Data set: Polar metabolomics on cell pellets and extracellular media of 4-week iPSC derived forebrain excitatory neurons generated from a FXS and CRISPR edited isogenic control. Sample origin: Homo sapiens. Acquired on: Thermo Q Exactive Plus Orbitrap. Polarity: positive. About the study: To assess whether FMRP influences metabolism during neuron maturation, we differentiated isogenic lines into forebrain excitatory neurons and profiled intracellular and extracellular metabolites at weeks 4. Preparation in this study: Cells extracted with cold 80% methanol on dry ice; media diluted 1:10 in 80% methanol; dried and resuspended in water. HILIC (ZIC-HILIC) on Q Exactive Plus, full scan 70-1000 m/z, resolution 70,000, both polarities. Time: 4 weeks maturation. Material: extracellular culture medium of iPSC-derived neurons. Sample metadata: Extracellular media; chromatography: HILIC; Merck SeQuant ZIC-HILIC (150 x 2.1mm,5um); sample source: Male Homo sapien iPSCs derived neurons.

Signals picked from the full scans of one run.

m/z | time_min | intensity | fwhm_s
120.077 | 4.82 | 4.8e6 | 11
188.068 | 4.82 | 1.4e6 | 16
120.088 | 4.82 | 1.2e6 | 11
102.047 | 4.82 | 9.5e5 | 16
161.108 | 4.82 | 9.2e5 | 13
166.086 | 4.85 | 8.9e8 | 13
144.081 | 4.85 | 2.3e7 | 16
207.113 | 4.85 | 7.6e6 | 13
172.106 | 4.85 | 4.0e6 | 13
418.112 | 4.85 | 3.8e6 | 20
167.083 | 4.85 | 3.5e6 | 14
151.098 | 4.85 | 1.0e6 | 196
172.076 | 4.85 | 8.7e5 | 10
120.081 | 4.87 | 6.1e8 | 16
121.084 | 4.87 | 5.3e7 | 16
103.055 | 4.87 | 3.9e7 | 11
118.065 | 4.87 | 1.8e7 | 14
212.095 | 4.87 | 1.6e7 | 50
190.086 | 4.87 | 7.9e6 | 13
107.049 | 4.87 | 5.5e6 | 16
210.050 | 4.87 | 4.1e6 | 18
91.055 | 4.87 | 3.8e6 | 16
126.101 | 4.87 | 2.1e6 | 16
148.076 | 4.87 | 1.4e6 | 14
119.073 | 4.87 | 1.0e6 | 11
105.070 | 4.87 | 8.6e5 | 14
103.055 | 4.94 | 2.3e7 | 6
137.046 | 4.96 | 3.3e7 | 6
222.116 | 4.96 | 6.4e6 | 47
171.113 | 4.96 | 3.9e6 | 28
302.125 | 4.96 | 3.0e6 | 11
213.098 | 4.96 | 1.3e6 | 28
330.060 | 4.99 | 2.3e6 | 16
175.002 | 5.01 | 2.1e6 | 16
137.082 | 5.01 | 8.8e5 | 7
159.028 | 5.04 | 1.3e7 | 17
111.092 | 5.04 | 2.1e6 | 7
139.098 | 5.04 | 1.3e6 | 13
295.066 | 5.04 | 9.4e5 | 13
137.046 | 5.06 | 5.0e7 | 11
